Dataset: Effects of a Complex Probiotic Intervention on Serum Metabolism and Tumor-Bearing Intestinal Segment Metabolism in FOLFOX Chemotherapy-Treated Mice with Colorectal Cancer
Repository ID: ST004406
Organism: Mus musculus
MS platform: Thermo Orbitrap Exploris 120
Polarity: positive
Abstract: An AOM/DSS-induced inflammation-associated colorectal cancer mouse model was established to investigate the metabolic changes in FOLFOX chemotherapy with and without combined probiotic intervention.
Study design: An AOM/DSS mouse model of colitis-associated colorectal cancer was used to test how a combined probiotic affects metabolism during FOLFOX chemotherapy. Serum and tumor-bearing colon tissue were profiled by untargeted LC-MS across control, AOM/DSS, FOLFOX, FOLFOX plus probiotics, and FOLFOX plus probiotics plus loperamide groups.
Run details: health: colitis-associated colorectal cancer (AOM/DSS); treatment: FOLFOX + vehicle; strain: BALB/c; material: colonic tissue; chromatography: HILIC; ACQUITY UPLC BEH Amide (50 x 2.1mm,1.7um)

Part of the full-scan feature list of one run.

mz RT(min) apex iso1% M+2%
139.915 0.12 1.1e6 - -
684.203 0.25 2.0e6 - -
732.555 0.25 1.6e6 - -
447.383 0.26 2.9e6 - -
445.368 0.26 1.9e6 - -
524.386 0.26 1.4e6 - -
282.279 0.27 1.9e6 - -
369.350 0.27 1.3e6 - -
382.317 0.27 6.2e5 - -
368.316 0.28 2.5e6 - -
482.405 0.28 1.7e6 - -
322.259 0.28 1.6e6 - -
496.420 0.28 1.6e6 - -
438.378 0.28 1.4e6 - -
452.393 0.28 1.2e6 - -
843.517 0.28 1.2e6 83 -
380.337 0.28 9.7e5 - -
173.085 0.28 7.5e5 - -
436.399 0.28 3.2e5 - -
384.295 0.29 2.9e6 - -
310.222 0.29 1.5e6 - -
287.183 0.29 1.3e6 - -
211.169 0.29 1.3e6 - -
795.515 0.29 1.2e6 - -
175.148 0.29 9.7e5 - -
384.259 0.29 6.2e5 - -
634.452 0.30 1.2e6 - -
108.081 0.30 4.9e5 - -
614.483 0.30 3.6e5 - -
820.525 0.31 3.0e6 58 -
754.536 0.31 2.8e6 42 -
81.395 0.31 2.5e6 - -
765.524 0.31 2.3e6 - -
81.619 0.31 2.1e6 - -
772.525 0.31 2.0e6 - -
793.553 0.31 1.9e6 - -
742.536 0.31 1.8e6 - -
824.554 0.31 1.4e6 40 -
718.537 0.31 1.3e6 - -
846.539 0.31 8.2e5 - -
728.557 0.31 8.2e5 - -
728.522 0.31 7.7e5 - -
702.542 0.31 6.8e5 - -
798.539 0.33 2.9e6 49 -
716.522 0.33 1.1e6 - -
770.510 0.33 8.8e5 - -
558.437 0.33 2.3e5 - -
172.133 0.34 2.4e6 11 -
132.102 0.34 1.8e6 - -
273.167 0.34 1.3e6 - -
165.051 0.34 1.3e6 - -
193.143 0.34 1.0e6 - -
181.028 0.34 8.1e5 - -
215.125 0.34 6.6e5 - -
186.149 0.34 5.4e5 - -
346.347 0.34 5.1e5 - -
289.141 0.34 4.2e5 - -
219.113 0.34 4.2e5 - -
104.107 0.34 4.1e5 - -
279.080 0.34 3.1e5 - -
333.168 0.34 2.9e5 - -
259.151 0.35 2.7e6 - -
83.060 0.35 2.2e6 - -
275.126 0.35 8.1e5 - -
317.193 0.35 6.3e5 - -
565.366 0.35 5.1e5 - -
214.180 0.35 4.2e5 - -
437.374 0.35 4.0e5 - -
244.169 0.35 3.4e5 - -
812.544 0.36 1.0e6 - -
251.139 0.36 6.3e5 - -
517.367 0.36 5.5e5 - -
318.315 0.36 5.2e5 - -
202.086 0.36 4.4e5 - -
126.102 0.36 4.2e5 - -
541.368 0.36 3.9e5 - -
544.385 0.36 3.4e5 - -
861.547 0.36 3.3e5 - -
819.515 0.36 3.3e5 - -
862.556 0.36 3.0e5 - -
841.498 0.36 2.7e5 - -
859.486 0.36 2.4e5 - -
438.378 0.36 2.4e5 - -
338.277 0.36 2.4e5 - -
99.055 0.36 2.2e5 - -
157.097 0.36 2.1e5 - -
246.069 0.37 2.3e6 16 -
298.222 0.37 2.0e6 - -
247.053 0.37 1.9e6 15 -
161.071 0.37 1.2e6 - -
302.207 0.37 1.2e6 - -
303.178 0.37 1.2e6 - -
381.311 0.37 1.0e6 - -
72.081 0.37 1.0e6 - -
316.223 0.37 9.9e5 - -
304.317 0.37 9.8e5 - -
281.149 0.37 7.1e5 - -
319.151 0.37 5.0e5 - -
255.065 0.37 5.0e5 - -
179.070 0.37 4.8e5 - -
841.578 0.37 4.4e5 - -
811.491 0.37 4.3e5 - -
235.090 0.37 3.8e5 - -
158.117 0.37 3.5e5 - -
367.296 0.37 3.5e5 - -
190.050 0.37 3.3e5 - -
584.473 0.37 3.0e5 - -
244.263 0.37 3.0e5 - -
349.275 0.37 2.3e5 - -
191.081 0.38 3.0e6 12 -
265.122 0.38 2.4e6 12 -
179.128 0.38 1.5e6 - -
261.110 0.38 1.2e6 - -
235.111 0.38 1.1e6 - -
342.249 0.38 8.8e5 - -
201.110 0.38 7.9e5 - -
114.091 0.38 7.0e5 - -
229.043 0.38 6.4e5 - -
169.076 0.38 6.2e5 - -
288.192 0.38 6.0e5 - -
362.113 0.38 4.2e5 - -
159.055 0.38 4.0e5 - -
325.223 0.38 4.0e5 - -
526.431 0.38 3.0e5 - -
243.170 0.39 2.7e6 - -
189.148 0.39 2.6e6 - -
325.248 0.39 2.6e6 - -
261.069 0.39 2.5e6 12 -
267.134 0.39 2.3e6 13 -
174.078 0.39 2.3e6 11 -
187.144 0.39 2.2e6 - -
171.138 0.39 1.6e6 - -
172.063 0.39 1.5e6 - -
312.238 0.39 1.3e6 17 -
212.164 0.39 1.3e6 - -
116.070 0.39 1.3e6 - -
289.162 0.39 1.1e6 - -
174.068 0.39 8.1e5 - -
124.087 0.39 6.5e5 - -
110.060 0.39 6.2e5 - -
305.136 0.39 5.9e5 - -
205.060 0.39 5.2e5 - -
195.053 0.39 5.1e5 - -
415.280 0.39 4.8e5 - -
346.233 0.39 4.5e5 - -
308.160 0.39 4.3e5 - -
129.102 0.39 3.8e5 - -
103.075 0.39 3.8e5 - -
155.060 0.39 3.6e5 - -
215.139 0.39 3.4e5 - -
148.039 0.39 2.4e5 - -
147.101 0.39 2.3e5 - -
231.120 0.40 2.8e6 - -
254.196 0.40 1.4e6 - -
165.112 0.40 1.2e6 - -
204.065 0.40 1.2e6 - -
816.575 0.40 1.0e6 50 -
247.094 0.40 9.9e5 - -
158.060 0.40 9.3e5 - -
226.165 0.40 9.3e5 - -
162.055 0.40 8.7e5 - -
187.094 0.40 7.6e5 - -
311.233 0.40 7.5e5 - -
229.155 0.40 6.6e5 - -
276.134 0.40 6.3e5 - -
793.501 0.40 3.7e5 - -
444.383 0.40 3.2e5 - -
192.159 0.41 2.5e6 - -
792.575 0.41 2.1e6 44 -
253.165 0.41 1.8e6 - -
91.054 0.41 1.7e6 - -
577.519 0.41 1.6e6 - -
771.514 0.41 1.4e6 - -
150.055 0.41 1.4e6 - -
348.134 0.41 1.2e6 - -
182.081 0.41 1.2e6 - -
251.105 0.41 1.2e6 - -
332.218 0.41 1.1e6 - -
270.191 0.41 8.4e5 - -
91.056 0.41 6.8e5 - -
279.232 0.41 6.4e5 - -
174.149 0.41 4.2e5 - -
305.280 0.41 4.0e5 - -
275.147 0.41 4.0e5 - -
363.133 0.41 3.4e5 - -
338.261 0.41 3.3e5 - -
813.502 0.41 3.2e5 - -
200.996 0.41 3.2e5 - -
100.076 0.41 2.9e5 - -
172.087 0.41 2.6e5 - -
570.457 0.41 2.5e5 - -
205.118 0.42 2.2e6 - -
330.246 0.42 1.8e6 - -
318.282 0.42 1.6e6 - -
288.289 0.42 1.1e6 - -
360.254 0.42 9.1e5 - -
263.200 0.42 9.0e5 - -
74.060 0.42 7.6e5 - -
256.264 0.42 7.0e5 - -
212.237 0.42 6.7e5 - -
